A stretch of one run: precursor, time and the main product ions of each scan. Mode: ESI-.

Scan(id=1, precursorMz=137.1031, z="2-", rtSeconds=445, mzs=[59.9107, 61.6267, 72.5756, 76.4098, 90.9202, 92.1724, 93.7785, 100.5623, 115.1775, 137.1034, 139.0275, 153.3818], intensities=[65, 72, 60, 86, 71, 70, 67, 72, 70, 999, 60, 77])

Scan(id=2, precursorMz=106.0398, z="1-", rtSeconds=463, mzs=[55.5576, 64.0182, 65.0134, 66.5657, 89.5754, 106.0399], intensities=[64, 161, 206, 83, 69, 999])

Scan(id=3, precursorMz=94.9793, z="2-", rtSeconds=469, mzs=[76.9688, 94.9794], intensities=[999, 280])

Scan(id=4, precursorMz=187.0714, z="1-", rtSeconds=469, mzs=[58.0285, 101.0708, 125.0708, 127.0502, 128.0349, 143.0820, 145.0608, 157.1332, 169.0611, 187.0715], intensities=[557, 71, 892, 999, 120, 115, 785, 51, 356, 725])

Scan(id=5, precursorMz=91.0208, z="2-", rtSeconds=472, mzs=[59.9659, 67.8803, 68.2860, 70.7429, 74.9895, 75.9609, 79.9462, 91.0208, 93.0001, 93.1791], intensities=[157, 25, 24, 24, 999, 64, 24, 100, 537, 30])

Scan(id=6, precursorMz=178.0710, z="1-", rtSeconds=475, mzs=[60.9919, 108.8834, 116.0707, 121.0932, 133.8884], intensities=[999, 35, 82, 41, 43])

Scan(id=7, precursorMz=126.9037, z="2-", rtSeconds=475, mzs=[51.0506, 62.9504, 63.0599, 71.3638, 88.3834, 109.5566, 109.6351, 114.7989, 126.9038, 134.8757], intensities=[7, 6, 8, 6, 8, 6, 7, 7, 999, 8])

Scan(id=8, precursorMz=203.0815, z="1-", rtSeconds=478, mzs=[72.0078, 74.0235, 87.0552, 116.0493, 130.0654, 142.0651, 159.0918, 173.0560, 186.0555, 203.0818], intensities=[203, 216, 25, 792, 21, 213, 290, 26, 48, 999])

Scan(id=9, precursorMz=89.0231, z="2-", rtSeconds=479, mzs=[54.8574, 62.5558, 71.0126, 76.8001, 89.0232], intensities=[31, 35, 74, 36, 999])

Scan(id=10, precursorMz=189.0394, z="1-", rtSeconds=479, mzs=[68.9968, 71.0127, 96.9919, 97.9995, 99.0076, 129.0181, 140.9319, 174.0160, 189.0395], intensities=[39, 33, 21, 24, 184, 999, 21, 238, 326])

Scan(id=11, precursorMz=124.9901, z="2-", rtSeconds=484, mzs=[79.9561, 94.9796, 106.9796, 122.9742, 124.9902], intensities=[891, 424, 122, 22, 999])

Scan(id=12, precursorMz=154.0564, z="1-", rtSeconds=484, mzs=[56.5669, 57.2655, 69.0073, 78.2958, 102.5887, 112.2698, 120.0386, 154.0565], intensities=[588, 529, 559, 444, 494, 583, 411, 999])

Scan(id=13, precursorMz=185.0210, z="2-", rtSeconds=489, mzs=[78.9578, 110.9840, 111.0075, 152.9951, 185.0212], intensities=[888, 999, 23, 74, 518])

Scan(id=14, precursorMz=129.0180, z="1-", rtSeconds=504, mzs=[67.0177, 73.2592, 119.3442], intensities=[999, 654, 840])

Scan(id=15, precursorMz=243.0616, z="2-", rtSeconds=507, mzs=[109.0393, 110.0235, 111.0190, 140.0345, 153.0295, 183.0399, 218.5089, 243.0618], intensities=[37, 42, 34, 81, 999, 131, 52, 214])

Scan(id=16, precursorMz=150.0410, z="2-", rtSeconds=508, mzs=[66.0086, 107.0350, 108.0191, 126.0298, 133.0144, 150.0411], intensities=[219, 75, 109, 102, 999, 581])

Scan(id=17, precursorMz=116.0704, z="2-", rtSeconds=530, mzs=[50.2026, 53.4040, 57.3339, 116.0705, 118.4817, 121.3773, 131.3474], intensities=[109, 97, 109, 999, 105, 121, 128])

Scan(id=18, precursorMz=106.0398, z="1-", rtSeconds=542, mzs=[56.2619, 60.6214, 65.0136, 88.3854, 106.0396], intensities=[143, 129, 174, 175, 999])

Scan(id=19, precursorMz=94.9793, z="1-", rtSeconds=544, mzs=[76.9688, 94.9794], intensities=[999, 285])

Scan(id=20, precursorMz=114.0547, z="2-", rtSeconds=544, mzs=[59.8337, 66.0336, 90.3173, 103.5833, 114.0548], intensities=[24, 27, 26, 29, 999])

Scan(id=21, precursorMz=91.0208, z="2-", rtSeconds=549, mzs=[59.9660, 62.7932, 74.9895, 75.9611, 91.0209, 93.0001], intensities=[154, 24, 999, 45, 74, 501])

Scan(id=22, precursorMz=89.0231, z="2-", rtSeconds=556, mzs=[67.0758, 67.1524, 83.8192, 89.0232, 107.2507], intensities=[63, 50, 55, 999, 50])

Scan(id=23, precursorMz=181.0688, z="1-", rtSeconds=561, mzs=[72.0079, 73.0112, 82.9156, 93.0335, 94.0367, 119.0492, 120.0525, 163.0392, 164.0424, 181.0692], intensities=[124, 36, 14, 53, 117, 40, 219, 26, 681, 999])

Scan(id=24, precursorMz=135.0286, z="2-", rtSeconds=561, mzs=[51.3669, 56.2443, 59.0125, 62.6971, 65.9031, 71.0129, 72.9917, 74.3736, 75.0075, 99.2311, 117.0179, 135.0286], intensities=[40, 42, 91, 40, 41, 56, 117, 43, 999, 41, 73, 440])

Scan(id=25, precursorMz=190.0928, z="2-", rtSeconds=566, mzs=[53.5435, 75.0117, 78.2941, 99.0535, 115.4457, 127.0756, 145.1001, 172.0694, 190.0930], intensities=[25, 130, 26, 151, 27, 222, 31, 626, 999])

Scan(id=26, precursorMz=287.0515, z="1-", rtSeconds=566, mzs=[111.0188, 213.7449], intensities=[999, 128])

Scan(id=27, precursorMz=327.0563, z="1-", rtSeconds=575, mzs=[72.9917, 73.9651, 75.0074, 83.0860, 135.0287, 157.1325, 164.8357, 213.0781, 213.1043], intensities=[24, 27, 190, 21, 999, 27, 25, 149, 148])

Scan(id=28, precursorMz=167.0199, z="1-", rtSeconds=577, mzs=[59.9525, 69.0081, 70.0474, 78.9558, 79.0433, 96.0189, 97.0031, 124.0140, 127.8393, 129.9200, 167.0199], intensities=[19, 61, 18, 19, 24, 57, 21, 349, 20, 19, 999])

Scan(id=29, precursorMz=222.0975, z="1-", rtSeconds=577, mzs=[57.0338, 60.9919, 73.0283, 101.0232, 150.8444, 187.0057, 215.2663], intensities=[80, 999, 272, 721, 84, 79, 497])

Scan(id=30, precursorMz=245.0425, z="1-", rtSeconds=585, mzs=[78.9578, 96.9688, 152.9948, 171.0053, 245.0428], intensities=[762, 58, 557, 183, 999])

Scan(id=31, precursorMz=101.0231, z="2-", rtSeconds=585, mzs=[59.6148, 59.8158, 76.7199, 115.4445], intensities=[874, 963, 820, 999])

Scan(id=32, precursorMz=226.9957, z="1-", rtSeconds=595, mzs=[57.0334, 71.0126, 83.0129, 85.0281, 99.0076, 111.0076, 112.9867, 129.0181, 142.9980, 173.0082, 191.0188, 215.1033, 215.1284, 226.9956], intensities=[178, 232, 145, 316, 999, 675, 797, 466, 167, 919, 163, 302, 99, 254])

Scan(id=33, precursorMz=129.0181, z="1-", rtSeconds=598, mzs=[69.8349, 74.1498, 78.9041, 85.0282, 111.7449, 115.4436], intensities=[706, 518, 579, 999, 562, 837])

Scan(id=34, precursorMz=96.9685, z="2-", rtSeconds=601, mzs=[50.6226, 54.9295, 60.2825, 60.9921, 62.6768, 78.9582, 78.9653, 78.9734, 85.9083, 101.1286, 112.0322], intensities=[201, 213, 225, 468, 188, 943, 999, 260, 213, 270, 208])

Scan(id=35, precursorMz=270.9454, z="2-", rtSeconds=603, mzs=[78.9177, 218.5052, 270.9452], intensities=[999, 38, 33])

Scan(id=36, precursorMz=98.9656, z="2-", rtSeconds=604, mzs=[59.8845, 60.9918, 62.6768, 71.0126, 92.6924, 112.2370], intensities=[504, 784, 488, 999, 529, 514])

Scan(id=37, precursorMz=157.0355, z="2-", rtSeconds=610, mzs=[59.0238, 71.0239, 97.0032, 114.0297, 118.2654, 124.0111, 140.0090, 144.7764, 157.0361, 177.1632], intensities=[76, 111, 999, 737, 34, 29, 57, 37, 117, 31])

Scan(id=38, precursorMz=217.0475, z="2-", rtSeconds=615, mzs=[71.2061, 88.3846, 92.1410, 181.0714, 215.3995, 215.4267, 217.0479], intensities=[217, 295, 213, 867, 999, 846, 353])

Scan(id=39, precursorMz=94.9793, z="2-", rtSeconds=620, mzs=[76.9688, 94.9794], intensities=[999, 275])

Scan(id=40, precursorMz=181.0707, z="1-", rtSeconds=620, mzs=[59.0126, 71.0126, 73.0282, 85.0283, 89.0231, 101.0231, 113.0235, 115.0390, 119.0341, 131.0337, 133.8881, 140.9101, 163.0602, 181.0709], intensities=[404, 459, 157, 69, 395, 421, 84, 43, 75, 35, 44, 32, 78, 999])

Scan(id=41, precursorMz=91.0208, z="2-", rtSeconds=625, mzs=[59.9659, 74.9895, 75.5124, 75.9614, 77.2004, 88.3862, 91.0209, 93.0002], intensities=[152, 999, 27, 55, 27, 29, 101, 532])

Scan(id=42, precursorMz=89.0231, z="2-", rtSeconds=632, mzs=[52.7215, 59.0123, 67.4862, 71.0125, 80.1447, 89.0231, 97.3638], intensities=[66, 110, 58, 115, 57, 999, 61])

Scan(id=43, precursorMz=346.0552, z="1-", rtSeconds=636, mzs=[78.9578, 96.9684, 107.0351, 134.0461, 150.9791, 211.0002, 212.8390, 346.0555], intensities=[999, 186, 26, 89, 21, 28, 42, 733])

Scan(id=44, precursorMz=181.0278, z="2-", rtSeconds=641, mzs=[58.5350, 73.0285, 73.0393, 77.9512, 79.9561, 80.9641, 106.9794, 109.5216, 115.3856, 117.0659, 124.0060, 138.5833, 151.8857, 181.0280], intensities=[10, 10, 21, 10, 349, 56, 90, 12, 10, 12, 14, 10, 11, 999])

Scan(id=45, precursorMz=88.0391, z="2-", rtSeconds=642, mzs=[67.3189, 78.2929, 85.0499, 88.0391, 96.9190, 100.4324], intensities=[105, 102, 107, 999, 93, 92])

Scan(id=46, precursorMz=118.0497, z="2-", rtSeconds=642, mzs=[67.5911, 72.0078, 72.3882, 74.0234, 118.0500], intensities=[93, 523, 106, 999, 130])

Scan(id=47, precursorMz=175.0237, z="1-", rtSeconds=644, mzs=[59.0126, 71.0126, 72.9917, 85.0279, 87.0075, 115.0025, 175.0239], intensities=[205, 276, 22, 28, 507, 999, 369])

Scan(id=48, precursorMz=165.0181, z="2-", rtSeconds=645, mzs=[59.0126, 71.0126, 72.9918, 75.0075, 85.0283, 87.0073, 88.3888, 89.0232, 99.0074, 115.4466, 121.0284, 129.0182, 147.0285, 165.0187], intensities=[116, 43, 41, 938, 44, 45, 24, 44, 45, 32, 999, 162, 119, 116])

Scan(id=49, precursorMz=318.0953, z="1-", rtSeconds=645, mzs=[60.9919, 78.9578, 96.9682, 125.0000, 128.0346, 152.9948, 157.1295, 171.0054, 197.0215, 213.2090, 213.2353, 226.0471, 256.0934], intensities=[158, 507, 65, 73, 29, 57, 29, 999, 160, 107, 235, 35, 45])

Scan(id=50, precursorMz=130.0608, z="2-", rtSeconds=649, mzs=[88.0392, 128.0338], intensities=[999, 75])

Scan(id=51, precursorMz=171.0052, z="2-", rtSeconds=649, mzs=[78.9578, 96.9685, 171.0056], intensities=[999, 43, 177])

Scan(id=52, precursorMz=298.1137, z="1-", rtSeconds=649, mzs=[72.0079, 74.0236, 118.0498, 121.0388, 179.0529], intensities=[92, 89, 999, 23, 29])

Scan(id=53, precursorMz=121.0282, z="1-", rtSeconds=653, mzs=[58.6030, 60.6653, 62.6777, 65.8058, 121.0286], intensities=[246, 316, 313, 274, 999])

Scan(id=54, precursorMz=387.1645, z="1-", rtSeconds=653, mzs=[78.9579, 88.0391, 130.0609, 242.0793, 387.1652], intensities=[42, 999, 846, 146, 155])

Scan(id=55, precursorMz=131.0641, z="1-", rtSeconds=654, mzs=[86.8634, 88.0330, 88.0391, 89.0371, 89.0424], intensities=[129, 143, 502, 214, 999])

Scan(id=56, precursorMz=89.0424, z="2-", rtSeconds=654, mzs=[59.0126, 63.2600, 71.0125, 78.6210, 85.1450, 89.0423, 105.7775], intensities=[177, 101, 178, 102, 109, 999, 126])

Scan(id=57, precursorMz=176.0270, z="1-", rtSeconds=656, mzs=[59.0126, 60.0159, 61.9357, 71.0127, 72.0159, 74.0318, 87.0076, 88.0109, 114.0268, 115.0026, 116.0059, 176.0274], intensities=[222, 130, 20, 226, 250, 30, 400, 396, 28, 436, 999, 628])

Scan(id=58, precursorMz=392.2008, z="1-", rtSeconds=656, mzs=[80.8874, 88.0391, 130.0609, 226.2652, 261.1304, 302.7393, 314.1881], intensities=[54, 589, 999, 48, 216, 53, 50])

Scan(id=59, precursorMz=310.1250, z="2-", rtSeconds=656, mzs=[59.0125, 72.5957, 88.0391, 89.0230, 112.9867, 130.0610, 141.7762, 142.9972, 156.5096, 173.0078, 179.0546, 213.3366, 213.3633, 226.2650], intensities=[33, 37, 999, 92, 38, 905, 32, 32, 31, 37, 39, 157, 187, 34])

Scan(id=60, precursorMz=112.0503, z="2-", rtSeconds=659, mzs=[53.7150, 73.3855, 96.0195, 97.0270, 100.5612, 107.5946, 112.0505, 123.6272], intensities=[37, 35, 57, 191, 35, 39, 999, 42])

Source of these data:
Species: Mus musculus
Instrument: Thermo Q Exactive HF hybrid Orbitrap
Sample: extract: 80% methanol; method: HILIC; SeQuant ZIC-pHILIC (150 x 2.1mm, 5um); material: Retina; time: postnatal day 10; strain: C57BL/6J; health: hyperglycemia-associated retinopathy (phase I ROP model); treatment: streptozotocin 50 mg/kg/day i.p. P1-P9
Study: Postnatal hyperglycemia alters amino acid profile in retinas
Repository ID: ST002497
